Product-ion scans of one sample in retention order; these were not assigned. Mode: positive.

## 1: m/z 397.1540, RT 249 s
medium, 10-40%: 213.0945	227.0696	256.1464	306.2100 | tall, >40%: 112.1124	112.1201	236.0575	316.1267	316.1694	397.1514

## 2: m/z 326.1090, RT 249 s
medium, 10-40%: 154.0625	154.0729	155.0740	227.0506	245.1479 | tall, >40%: 112.1126	198.1116	226.0533	244.0616	244.0994

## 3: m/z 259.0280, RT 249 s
medium, 10-40%: 103.0608	128.0723	132.0850	132.9750	149.0671	160.0548	177.0711	178.1197	201.0535 | tall, >40%: 177.0631

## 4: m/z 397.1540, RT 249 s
medium, 10-40%: 149.0260	236.0557	253.1121	309.1797	315.1416	316.1183	339.1363	379.1889	397.1512 | tall, >40%: 112.1149

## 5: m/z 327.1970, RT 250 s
short, <10%: 83.0882	116.0350	124.1160	195.0661	210.0357	246.1071	246.1233	269.1413 | tall, >40%: 112.1117	198.1149

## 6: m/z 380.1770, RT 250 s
medium, 10-40%: 112.1112	211.0732	211.0833	280.1710 | tall, >40%: 195.1193	207.0655	229.0863	287.1303	363.1009	363.1163

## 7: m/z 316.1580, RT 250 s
medium, 10-40%: 109.1034	149.0318	219.0191	219.1502	234.1103	235.1058	245.1359	273.1246	299.1906 | tall, >40%: 112.1137

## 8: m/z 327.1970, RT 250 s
short, <10%: 113.1162	116.0343	204.9820	246.1193	269.1404 | medium, 10-40%: 227.0533	246.1070	309.1812 | tall, >40%: 112.1124	198.1130

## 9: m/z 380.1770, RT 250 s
medium, 10-40%: 112.1136	167.0906	177.1020	208.0969	211.0804	280.1659	380.1772 | tall, >40%: 207.0661	229.0865	363.1067

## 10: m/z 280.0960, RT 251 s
medium, 10-40%: 121.0275	159.0118	189.0634	201.0476	207.0637	226.0906	238.0870	280.0976 | tall, >40%: 149.0228	202.0488

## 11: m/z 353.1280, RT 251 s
medium, 10-40%: 151.0737	208.0713	239.0802	293.2293	336.1501	336.2178 | tall, >40%: 112.1068	112.1130	149.0244	171.0921

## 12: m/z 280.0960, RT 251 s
short, <10%: 180.0832	199.0793	223.0572	226.0841 | medium, 10-40%: 199.0895	201.0480	207.0658	252.1841 | tall, >40%: 149.0246	202.0497

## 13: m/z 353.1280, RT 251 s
medium, 10-40%: 112.1066	193.0863	239.0841	253.0977	254.0729	271.0898	272.0930	278.1051 | tall, >40%: 112.1137	165.0831

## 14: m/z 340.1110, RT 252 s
short, <10%: 112.1098	112.1166	208.0649	240.0706	322.2308	323.1502 | medium, 10-40%: 189.0577	265.1096 | tall, >40%: 149.0247	207.0649

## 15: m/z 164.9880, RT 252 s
medium, 10-40%: 51.0229	79.0211	91.0569	109.0655	115.0526 | tall, >40%: 91.0198	92.0207	119.0134	147.0068	147.0155

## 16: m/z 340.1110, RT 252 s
medium, 10-40%: 112.1119	183.1052	189.0604	208.0717	240.0596	258.0787	258.1236	265.1188 | tall, >40%: 149.0242	207.0661

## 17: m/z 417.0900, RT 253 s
medium, 10-40%: 112.0860	224.1578	335.1595	350.1601	399.1457	399.2190 | tall, >40%: 146.0730	149.0253	359.0808	399.1123

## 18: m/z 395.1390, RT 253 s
medium, 10-40%: 237.1195	239.0994	255.0594	255.0714	258.9746	265.0492	296.0872	313.1128	314.1027 | tall, >40%: 112.1105

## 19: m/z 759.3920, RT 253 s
short, <10%: 242.0891	355.0344	411.1310	491.9125	632.2484	647.1358	684.7468	711.2535	745.3625 | tall, >40%: 759.3968

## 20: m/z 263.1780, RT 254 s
medium, 10-40%: 83.0851	133.0745	149.0196	157.0679	165.1457 | tall, >40%: 83.0595	165.1349	181.1306	181.1392	263.1758

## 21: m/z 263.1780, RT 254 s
medium, 10-40%: 145.0732	149.0178	149.0267	155.0930	165.1354	205.0808	263.1792 | tall, >40%: 83.0625	181.0975	181.1360

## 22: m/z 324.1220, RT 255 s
tall, >40%: 112.1101	113.1236	149.0231	183.1044	198.0892	198.1008	226.0843	226.1063	242.0822	267.1201

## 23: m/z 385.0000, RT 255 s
tall, >40%: 97.0366	112.1150	137.0726	160.9804	160.9929	210.9990	226.0801	263.0246	269.0366	295.0617

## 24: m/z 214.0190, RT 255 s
medium, 10-40%: 65.9965	121.0267	128.0667	155.0741	168.0833	186.0932	196.0522 | tall, >40%: 93.9904	140.0500	141.0677

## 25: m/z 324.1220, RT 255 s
medium, 10-40%: 142.0551	243.0664	262.1560 | tall, >40%: 149.0282	225.1119	226.1048	242.0836	267.1213	306.1842	307.1551

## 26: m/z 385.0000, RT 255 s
tall, >40%: 112.1138	135.0900	149.0246	160.9861	226.0745	234.0795	269.0326	269.0533	295.0572	303.1540

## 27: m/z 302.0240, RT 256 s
medium, 10-40%: 130.9605	148.9678	176.9687	204.9838	221.1704	258.1200 | tall, >40%: 112.1127	176.9603	220.9544	258.1323

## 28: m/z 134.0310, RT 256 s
short, <10%: 89.0343	107.0554 | medium, 10-40%: 65.0369	77.0378	77.0423	89.0390	93.0327	106.0660	118.0658 | tall, >40%: 116.0496

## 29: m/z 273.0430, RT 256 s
medium, 10-40%: 145.0885	155.0844	171.1261	181.0710	255.0652 | tall, >40%: 128.0658	129.0691	153.0681	155.0512	191.0829

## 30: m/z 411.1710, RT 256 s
tall, >40%: 112.1131	122.0653	266.0774	267.1248	312.0878	312.0999	323.1840	330.1010	393.1859	411.1696

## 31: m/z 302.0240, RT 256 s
medium, 10-40%: 112.1106	123.0537	147.0241	160.0417	221.1279	221.1612 | tall, >40%: 148.9699	176.9639	220.9528	258.1274

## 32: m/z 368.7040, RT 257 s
medium, 10-40%: 112.1093	204.9795	259.0280	268.1141	282.9952	311.1486	351.1412	351.1786 | tall, >40%: 149.0245	239.1424

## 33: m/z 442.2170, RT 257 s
short, <10%: 207.0629	207.0726	298.0048	324.0603 | medium, 10-40%: 112.1123	149.0221	173.1326	342.1460	442.2228 | tall, >40%: 100.1116

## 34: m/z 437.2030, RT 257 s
short, <10%: 112.1121	149.0250	195.1012	207.0658	375.1946	420.2304	437.2041 | medium, 10-40%: 357.0334 | tall, >40%: 357.0153	419.2254

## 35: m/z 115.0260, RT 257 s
short, <10%: 62.0172	63.0270	65.0374	65.0457	74.0158	74.0214	90.0398 | medium, 10-40%: 63.0233	90.0458 | tall, >40%: 89.0394

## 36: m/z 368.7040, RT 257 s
medium, 10-40%: 149.0219	157.0987	197.0290	222.9566	239.1408	286.1098	287.0935	351.1410 | tall, >40%: 112.1142	149.0309

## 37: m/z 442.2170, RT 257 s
short, <10%: 112.1118	205.0537	229.0475	265.1031	397.0613 | medium, 10-40%: 149.0280	207.0670	387.1346	442.2163 | tall, >40%: 100.1119

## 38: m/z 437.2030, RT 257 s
short, <10%: 112.1163	149.0236	207.0711	221.1234	336.1398	397.9576	405.2436 | medium, 10-40%: 420.2358 | tall, >40%: 357.0179	419.2258

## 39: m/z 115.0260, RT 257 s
short, <10%: 62.0162	75.0271	87.0268	88.0228 | medium, 10-40%: 63.0258	65.0375	74.0176	75.0087 | tall, >40%: 89.0370	89.0452

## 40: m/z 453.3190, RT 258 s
short, <10%: 326.2821 | medium, 10-40%: 100.1136	226.1923	336.2301	337.0187	413.0707	436.3387 | tall, >40%: 209.1652	210.1499	435.3325

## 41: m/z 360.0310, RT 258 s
short, <10%: 150.0342	204.9933	205.9852	231.0172	258.9902	263.0199 | medium, 10-40%: 121.0304	207.0657 | tall, >40%: 149.0240	204.9798

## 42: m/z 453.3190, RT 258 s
short, <10%: 211.1534	326.2768 | medium, 10-40%: 100.1129	210.1508	226.1932	336.2312	337.0208	436.3362 | tall, >40%: 209.1664	435.3333

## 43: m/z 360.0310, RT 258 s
short, <10%: 110.9762	121.0297	150.0297	214.9993	220.9520	263.0188 | medium, 10-40%: 207.0630	258.9909 | tall, >40%: 149.0244	204.9810

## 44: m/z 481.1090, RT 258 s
short, <10%: 149.0234	207.0642	207.0719	277.0688	366.1401	391.1452	393.0850	463.1229 | medium, 10-40%: 366.1244 | tall, >40%: 365.1209

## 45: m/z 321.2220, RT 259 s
medium, 10-40%: 100.1145	111.0450	149.0350	204.9937	221.1665	303.2451 | tall, >40%: 112.1120	149.0228	204.9825	210.1498

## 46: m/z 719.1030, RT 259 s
short, <10%: 113.1175	270.9807	335.0439	361.0212	554.1105	603.1118 | medium, 10-40%: 380.0397	380.2126	495.0522 | tall, >40%: 379.0345

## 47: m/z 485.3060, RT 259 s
medium, 10-40%: 114.0916	149.0241	323.9709	340.2640	341.2583	341.9844 | tall, >40%: 210.1496	228.1598	341.2444	385.9718

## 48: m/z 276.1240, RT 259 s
medium, 10-40%: 74.0252	83.0863	105.0743	113.1119	121.0475	149.0246	177.1447	195.1147 | tall, >40%: 112.1129	156.1017

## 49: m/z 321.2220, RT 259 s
medium, 10-40%: 111.0449	111.0512	121.0287	149.0318	210.1523	221.1616	303.2494 | tall, >40%: 112.1122	149.0237	204.9809

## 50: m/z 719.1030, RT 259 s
short, <10%: 380.0288	380.1973	601.1477	629.1470 | medium, 10-40%: 202.1192	378.1773	380.0430	495.0524	719.0999 | tall, >40%: 379.0339

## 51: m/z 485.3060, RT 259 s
medium, 10-40%: 114.0914	149.0244	228.1599	323.2304	341.9813	368.9709	386.9693	386.9863 | tall, >40%: 341.2505	385.9716

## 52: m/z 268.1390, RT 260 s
short, <10%: 81.0675	111.0606	112.1164	142.1223	167.0757	169.0910	187.0072 | medium, 10-40%: 170.0986	187.0911 | tall, >40%: 186.0916

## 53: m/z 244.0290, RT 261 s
medium, 10-40%: 122.0250	129.0688	172.0737	200.0834	201.0797	226.0570 | tall, >40%: 154.0620	154.0682	156.0817	200.0715

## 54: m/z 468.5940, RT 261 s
medium, 10-40%: 149.0248	207.0672	371.0069	385.9717	386.9741	429.0506	430.0544 | tall, >40%: 167.0347	204.9813	352.9972

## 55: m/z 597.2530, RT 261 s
medium, 10-40%: 336.2356	358.2611	427.1913	452.3164	469.3143	486.3445	522.1560	580.3893	581.4015 | tall, >40%: 580.4081

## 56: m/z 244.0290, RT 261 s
short, <10%: 78.0362	103.0571	127.0502	128.0620	155.0699	201.0708 | medium, 10-40%: 172.0757 | tall, >40%: 154.0668	156.0812	200.0712

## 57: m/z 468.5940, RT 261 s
medium, 10-40%: 149.0201	149.0279	354.0032	371.0057	386.9772	430.0551 | tall, >40%: 167.0336	204.9823	352.9980	429.0497

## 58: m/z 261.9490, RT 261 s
medium, 10-40%: 83.0601	97.0425	126.0602	146.0689	180.1023	181.0981	188.1060	216.1395	245.1813 | tall, >40%: 181.1333

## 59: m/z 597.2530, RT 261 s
medium, 10-40%: 337.2143	354.2397	454.3200	454.3358	580.4313	581.3921 | tall, >40%: 210.1514	485.3401	486.3421	580.4053

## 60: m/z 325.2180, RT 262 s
short, <10%: 83.0859	197.1408	244.0958 | medium, 10-40%: 97.0289	143.0857 | tall, >40%: 112.1128	114.0554	196.1338	225.1596	307.2393

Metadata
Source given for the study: cover crops
Study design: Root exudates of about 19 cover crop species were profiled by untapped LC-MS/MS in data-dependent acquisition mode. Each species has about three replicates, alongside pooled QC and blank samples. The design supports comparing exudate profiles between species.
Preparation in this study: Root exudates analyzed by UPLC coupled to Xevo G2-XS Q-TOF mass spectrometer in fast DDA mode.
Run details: material: root exudate
Project: CoverCrop RootExudates LCMS/MS DDA
Accession: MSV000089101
